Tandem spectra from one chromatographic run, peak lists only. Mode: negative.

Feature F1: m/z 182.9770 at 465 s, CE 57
ions <- data.frame(mz = c(77.022, 98.018, 112.985, 114.990),
  intensity = c(24, 30, 55, 100))

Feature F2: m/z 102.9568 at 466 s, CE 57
ions <- data.frame(mz = c(50.217, 70.573, 74.213, 81.136, 83.124, 96.142, 99.633),
  intensity = c(90, 87, 89, 99, 100, 93, 98))

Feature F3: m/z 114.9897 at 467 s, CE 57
ions <- data.frame(mz = c(51.454, 70.668, 83.993),
  intensity = c(90, 100, 94))

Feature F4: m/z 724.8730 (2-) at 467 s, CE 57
ions <- data.frame(mz = c(112.986, 180.973, 248.961, 316.948, 384.935, 452.923, 520.909, 588.899),
  intensity = c(100, 11, 38, 57, 28, 13, 5, 3))

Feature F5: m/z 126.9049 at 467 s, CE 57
ions <- data.frame(mz = c(61.584, 78.181, 117.352, 118.437, 121.673, 126.905),
  intensity = c(2, 2, 3, 2, 2, 100))

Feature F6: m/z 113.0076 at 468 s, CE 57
ions <- data.frame(mz = c(84.991, 110.257),
  intensity = c(100, 72))

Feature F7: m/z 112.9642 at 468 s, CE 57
ions <- data.frame(mz = c(62.828, 73.432, 79.709, 84.991, 104.915, 107.361),
  intensity = c(34, 37, 44, 100, 37, 38))

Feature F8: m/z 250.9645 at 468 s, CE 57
ions <- data.frame(mz = c(65.961, 76.013, 77.094, 112.986, 114.990, 185.896, 225.121),
  intensity = c(7, 8, 7, 83, 100, 9, 8))

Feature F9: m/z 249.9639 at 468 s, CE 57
ions <- data.frame(mz = c(88.014, 112.986, 113.989, 143.853, 184.094, 244.790),
  intensity = c(4, 100, 99, 3, 4, 3))

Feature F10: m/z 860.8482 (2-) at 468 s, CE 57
ions <- data.frame(mz = c(180.973, 248.961, 316.948, 384.935, 452.923, 520.910, 588.899, 656.890, 724.871, 792.859),
  intensity = c(36, 64, 100, 82, 60, 43, 26, 12, 11, 8))

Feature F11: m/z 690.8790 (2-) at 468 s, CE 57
ions <- data.frame(mz = c(112.986, 180.973, 248.960, 302.678, 316.947, 384.935, 452.925, 520.910, 588.897, 656.893),
  intensity = c(100, 17, 42, 3, 28, 23, 19, 10, 6, 3))

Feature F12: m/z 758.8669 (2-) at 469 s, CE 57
ions <- data.frame(mz = c(112.986, 180.973, 218.977, 248.960, 316.948, 384.938, 452.921, 520.906, 588.896, 656.882),
  intensity = c(100, 17, 6, 35, 28, 19, 15, 15, 12, 8))

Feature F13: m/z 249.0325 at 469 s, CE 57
ions <- data.frame(mz = c(112.986, 180.974),
  intensity = c(100, 3))

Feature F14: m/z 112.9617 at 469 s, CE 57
ions <- data.frame(mz = c(68.996, 84.991, 91.097),
  intensity = c(26, 100, 3))

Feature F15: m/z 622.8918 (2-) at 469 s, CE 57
ions <- data.frame(mz = c(94.941, 111.899, 112.986, 118.442, 175.722, 180.973, 220.369, 248.961, 316.948, 384.935),
  intensity = c(7, 8, 100, 12, 8, 15, 13, 41, 22, 23))

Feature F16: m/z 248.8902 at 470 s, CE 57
ions <- data.frame(mz = c(112.986, 180.973),
  intensity = c(100, 3))

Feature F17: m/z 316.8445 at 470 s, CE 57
ions <- data.frame(mz = c(112.986, 180.973),
  intensity = c(100, 11))

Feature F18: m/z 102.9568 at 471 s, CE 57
ions <- data.frame(mz = c(75.182, 83.582, 86.597),
  intensity = c(82, 100, 82))

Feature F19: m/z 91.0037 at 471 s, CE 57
ions <- data.frame(mz = c(85.126),
  intensity = c(100))

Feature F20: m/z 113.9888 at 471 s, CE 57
ions <- data.frame(mz = c(88.299, 101.675),
  intensity = c(100, 87))

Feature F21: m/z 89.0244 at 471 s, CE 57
ions <- data.frame(mz = c(58.235, 89.024),
  intensity = c(7, 100))

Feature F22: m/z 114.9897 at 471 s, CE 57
ions <- data.frame(mz = c(58.477, 64.325, 73.302, 80.609, 106.578),
  intensity = c(95, 84, 82, 77, 100))

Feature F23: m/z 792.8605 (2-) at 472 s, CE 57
ions <- data.frame(mz = c(112.986, 180.973, 248.961, 248.988, 316.948, 384.935, 452.922, 520.911, 588.900, 656.881),
  intensity = c(100, 10, 40, 3, 49, 45, 22, 14, 7, 3))

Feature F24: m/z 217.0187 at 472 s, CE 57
ions <- data.frame(mz = c(74.024, 111.052, 143.120, 173.092, 187.109),
  intensity = c(21, 18, 26, 27, 100))

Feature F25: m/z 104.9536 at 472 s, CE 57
ions <- data.frame(mz = c(51.099, 60.273, 71.322, 89.508),
  intensity = c(89, 89, 100, 94))

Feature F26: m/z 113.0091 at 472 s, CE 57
ions <- data.frame(mz = c(74.483, 84.611, 84.991, 88.448, 89.555),
  intensity = c(48, 55, 100, 49, 49))

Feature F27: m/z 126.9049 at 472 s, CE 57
ions <- data.frame(mz = c(58.169, 59.859, 99.052, 112.370, 118.443, 126.905),
  intensity = c(2, 2, 1, 2, 2, 100))

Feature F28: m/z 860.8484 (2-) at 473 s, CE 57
ions <- data.frame(mz = c(180.973, 248.960, 316.948, 384.935, 452.923, 520.911, 588.900, 656.885, 724.873, 792.865),
  intensity = c(29, 62, 100, 81, 73, 39, 21, 11, 9, 10))

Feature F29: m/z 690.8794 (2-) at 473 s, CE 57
ions <- data.frame(mz = c(104.928, 112.986, 180.973, 186.253, 248.961, 316.948, 384.937, 452.926, 520.910, 588.898),
  intensity = c(3, 100, 13, 3, 29, 28, 18, 14, 10, 4))

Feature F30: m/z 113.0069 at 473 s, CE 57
ions <- data.frame(mz = c(84.991, 102.774),
  intensity = c(100, 57))

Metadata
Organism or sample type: Homo sapiens
Instrument: Thermo Q Exactive HF hybrid Orbitrap
Preparation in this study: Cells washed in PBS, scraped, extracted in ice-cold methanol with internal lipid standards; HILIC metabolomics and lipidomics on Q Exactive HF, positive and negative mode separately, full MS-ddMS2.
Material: A549 cells
Strain: A549
Time: 4 days
Treatment: mock infection (DMEM only)
Sample: genotype: Human
Data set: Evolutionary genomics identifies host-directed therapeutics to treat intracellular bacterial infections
